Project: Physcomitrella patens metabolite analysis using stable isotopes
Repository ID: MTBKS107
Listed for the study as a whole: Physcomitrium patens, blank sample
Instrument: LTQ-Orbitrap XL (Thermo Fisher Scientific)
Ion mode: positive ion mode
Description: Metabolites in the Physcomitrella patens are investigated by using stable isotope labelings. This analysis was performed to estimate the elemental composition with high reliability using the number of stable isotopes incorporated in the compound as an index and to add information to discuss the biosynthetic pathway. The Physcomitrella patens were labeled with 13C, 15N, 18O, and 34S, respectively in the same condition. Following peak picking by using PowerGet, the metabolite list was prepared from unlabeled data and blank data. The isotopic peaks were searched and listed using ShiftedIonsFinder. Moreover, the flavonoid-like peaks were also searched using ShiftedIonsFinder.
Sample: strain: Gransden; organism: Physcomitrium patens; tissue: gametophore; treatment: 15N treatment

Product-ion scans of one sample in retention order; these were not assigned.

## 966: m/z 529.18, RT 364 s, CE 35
265.13 100

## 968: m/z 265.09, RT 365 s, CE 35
89.05 7 | 134.16 14 | 135.09 100 | 136.15 4

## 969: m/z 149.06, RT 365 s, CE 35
103.03 19 | 131.05 100

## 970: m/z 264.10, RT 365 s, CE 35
88.00 5 | 134.08 100 | 135.08 44 | 246.02 5

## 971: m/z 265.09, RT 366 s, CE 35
89.00 7 | 122.08 4 | 123.15 4 | 135.06 100 | 136.07 80
248.06 11

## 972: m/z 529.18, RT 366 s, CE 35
265.11 100 | 431.04 6

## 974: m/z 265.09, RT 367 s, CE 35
89.05 7 | 134.07 11 | 135.12 100 | 247.17 4

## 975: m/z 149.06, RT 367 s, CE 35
103.07 14 | 131.08 100

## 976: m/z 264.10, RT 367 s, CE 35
88.11 6 | 134.05 100 | 135.07 45 | 246.11 5

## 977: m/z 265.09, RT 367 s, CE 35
89.01 7 | 122.07 6 | 123.16 5 | 135.06 100 | 136.04 82
248.07 13

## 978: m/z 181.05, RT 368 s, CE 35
63.00 28 | 137.10 100

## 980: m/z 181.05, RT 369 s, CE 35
62.17 4 | 63.01 32 | 136.19 22 | 137.02 100

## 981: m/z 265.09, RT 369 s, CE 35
89.05 7 | 122.09 6 | 135.08 100 | 247.11 6

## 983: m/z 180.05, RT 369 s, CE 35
62.13 21 | 63.01 21 | 136.04 100 | 137.10 35

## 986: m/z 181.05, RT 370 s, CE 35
63.04 32 | 136.18 22 | 137.03 100

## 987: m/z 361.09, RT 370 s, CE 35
137.06 6 | 181.05 100

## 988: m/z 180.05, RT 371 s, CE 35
62.04 22 | 63.05 18 | 136.04 100 | 137.09 35

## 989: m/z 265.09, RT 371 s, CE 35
89.13 6 | 122.18 9 | 135.06 100 | 144.06 5 | 247.09 6

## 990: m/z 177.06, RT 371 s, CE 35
61.05 27 | 134.06 100

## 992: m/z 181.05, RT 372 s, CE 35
63.02 35 | 136.26 27 | 137.00 100

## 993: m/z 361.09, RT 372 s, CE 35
137.11 6 | 181.04 100

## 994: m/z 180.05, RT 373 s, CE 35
62.04 22 | 63.04 19 | 135.98 100 | 137.06 35

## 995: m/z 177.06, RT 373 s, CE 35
60.98 25 | 134.06 100

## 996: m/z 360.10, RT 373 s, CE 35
180.12 100 | 181.21 33 | 283.40 5 | 297.69 8 | 316.23 10
324.74 47 | 325.43 14 | 342.99 9 | 345.21 5

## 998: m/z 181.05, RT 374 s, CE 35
63.06 32 | 136.14 21 | 137.08 100

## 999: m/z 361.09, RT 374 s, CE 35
137.10 6 | 181.02 100

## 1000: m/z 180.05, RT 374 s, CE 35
62.03 17 | 63.00 21 | 136.00 100 | 137.07 36

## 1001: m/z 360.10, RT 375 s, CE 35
137.21 8 | 180.14 75 | 181.12 78 | 242.00 4 | 289.25 4
314.23 5 | 316.26 9 | 324.91 100 | 325.53 7 | 342.08 9
343.05 8 | 351.09 5

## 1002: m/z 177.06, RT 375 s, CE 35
61.03 26 | 133.99 100

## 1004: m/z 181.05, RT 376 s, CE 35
63.05 32 | 136.11 19 | 137.06 100

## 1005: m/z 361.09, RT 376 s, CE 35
137.03 5 | 181.05 100

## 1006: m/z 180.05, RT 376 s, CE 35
62.01 20 | 63.06 16 | 136.00 100 | 137.09 31

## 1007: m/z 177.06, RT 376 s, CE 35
61.06 26 | 134.00 100

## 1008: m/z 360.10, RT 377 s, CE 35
137.03 6 | 162.97 5 | 180.01 100 | 181.08 91 | 324.96 80
341.99 10 | 342.97 5

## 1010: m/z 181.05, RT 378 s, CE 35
62.17 4 | 63.04 32 | 136.12 20 | 137.07 100

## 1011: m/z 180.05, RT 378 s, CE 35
62.10 19 | 63.12 16 | 135.96 100 | 137.09 40

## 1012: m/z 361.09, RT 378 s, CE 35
136.97 5 | 181.03 100 | 325.10 4

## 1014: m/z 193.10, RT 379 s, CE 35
63.05 19 | 175.11 100

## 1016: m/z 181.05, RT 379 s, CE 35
63.04 31 | 136.14 20 | 137.06 100

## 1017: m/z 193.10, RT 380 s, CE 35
63.06 19 | 175.10 100

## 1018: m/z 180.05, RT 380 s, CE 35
62.07 15 | 63.12 19 | 136.02 100 | 137.17 33

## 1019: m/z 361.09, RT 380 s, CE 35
137.07 6 | 181.07 100 | 325.97 6 | 342.87 8

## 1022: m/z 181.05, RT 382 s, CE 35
63.05 34 | 136.22 21 | 137.03 100

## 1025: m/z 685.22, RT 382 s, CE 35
271.07 5 | 288.90 11 | 324.86 100 | 326.14 7 | 342.73 7
387.28 6 | 429.27 5 | 486.83 27 | 504.23 66 | 504.86 56
522.76 9 | 548.76 9 | 565.76 12 | 566.65 17 | 567.30 5
648.74 5 | 666.05 6 | 666.98 11

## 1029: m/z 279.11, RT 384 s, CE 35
131.07 29 | 149.06 100

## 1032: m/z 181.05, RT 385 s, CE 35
63.05 30 | 137.06 100

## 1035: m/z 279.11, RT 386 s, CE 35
131.06 29 | 149.09 100

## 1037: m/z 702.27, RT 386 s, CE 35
342.25 51 | 360.75 70 | 430.90 15 | 449.96 30 | 480.07 69
497.20 52 | 504.68 81 | 522.61 27 | 540.44 24 | 603.82 15
666.22 100

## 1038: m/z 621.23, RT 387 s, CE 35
279.16 100

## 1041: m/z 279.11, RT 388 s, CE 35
131.06 30 | 149.08 100

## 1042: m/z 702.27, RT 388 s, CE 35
342.81 34 | 359.86 90 | 370.97 39 | 428.81 30 | 657.95 22
665.67 30 | 666.70 100
